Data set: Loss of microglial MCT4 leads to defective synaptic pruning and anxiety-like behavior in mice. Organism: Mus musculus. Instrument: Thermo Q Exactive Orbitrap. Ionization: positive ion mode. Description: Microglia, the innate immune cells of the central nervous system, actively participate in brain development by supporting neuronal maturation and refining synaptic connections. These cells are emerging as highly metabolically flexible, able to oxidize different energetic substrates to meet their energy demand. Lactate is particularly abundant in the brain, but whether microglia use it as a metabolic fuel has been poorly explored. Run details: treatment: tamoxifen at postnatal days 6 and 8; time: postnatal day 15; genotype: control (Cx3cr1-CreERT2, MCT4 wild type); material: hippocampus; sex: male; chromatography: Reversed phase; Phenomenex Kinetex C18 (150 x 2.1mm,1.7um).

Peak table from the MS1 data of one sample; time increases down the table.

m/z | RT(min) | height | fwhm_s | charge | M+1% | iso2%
84.731 | 2.53 | 5.1e3 | 5 | - | - | -
746.514 | 2.53 | 4.5e3 | 4 | - | - | -
730.594 | 2.53 | 3.8e3 | 7 | - | - | -
85.393 | 2.53 | 3.5e3 | 9 | - | - | -
326.379 | 2.53 | 3.3e3 | 8 | - | - | -
760.528 | 2.53 | 3.1e3 | 4 | - | - | -
87.173 | 2.53 | 2.9e3 | 6 | - | - | -
87.510 | 2.53 | 2.8e3 | 4 | - | - | -
167.013 | 2.53 | 2.5e3 | 2 | - | - | -
226.159 | 2.53 | 2.5e3 | 3 | - | - | -
383.332 | 2.53 | 2.4e3 | 3 | - | - | -
103.006 | 2.53 | 2.3e3 | 12 | - | - | -
796.621 | 2.53 | 2.1e3 | 7 | - | - | -
530.288 | 2.53 | 3.2e4 | 3 | 1 | 30 | -
86.949 | 2.53 | 7.3e3 | 5 | - | - | -
81.729 | 2.53 | 2.7e3 | 4 | - | - | -
105.042 | 2.54 | 2.2e5 | 6 | - | - | -
74.071 | 2.54 | 7.5e4 | 3 | - | - | -
179.093 | 2.54 | 1.3e4 | 3 | - | - | -
152.022 | 2.54 | 1.1e4 | 5 | - | - | -
106.951 | 2.54 | 1.1e4 | 5 | - | - | -
85.076 | 2.54 | 2.2e3 | 9 | - | - | -
280.264 | 2.55 | 2.5e5 | 2 | 1 | 18 | -
114.066 | 2.55 | 1.3e5 | 6 | - | - | -
104.107 | 2.55 | 6.4e4 | 5 | - | - | -
86.096 | 2.55 | 2.2e4 | 5 | - | - | -
263.237 | 2.55 | 1.7e4 | 2 | - | - | -
83.058 | 2.55 | 1.6e4 | 8 | - | - | -
418.748 | 2.55 | 9.0e3 | 6 | 1 | 36 | -
528.299 | 2.55 | 4.9e3 | 4 | - | - | -
132.003 | 2.55 | 3.9e3 | 7 | - | - | -
118.123 | 2.55 | 2.5e3 | 9 | - | - | -
415.262 | 2.55 | 2.4e3 | 8 | - | - | -
426.823 | 2.55 | 2.2e3 | 6 | - | - | -
90.977 | 2.56 | 1.8e4 | 14 | - | - | -
815.634 | 2.56 | 4.1e3 | 9 | - | - | -
432.258 | 2.56 | 3.8e3 | 5 | - | - | -
719.578 | 2.56 | 2.9e3 | 5 | - | - | -
430.749 | 2.56 | 2.7e3 | 3 | - | - | -
89.729 | 2.56 | 2.5e3 | 6 | - | - | -
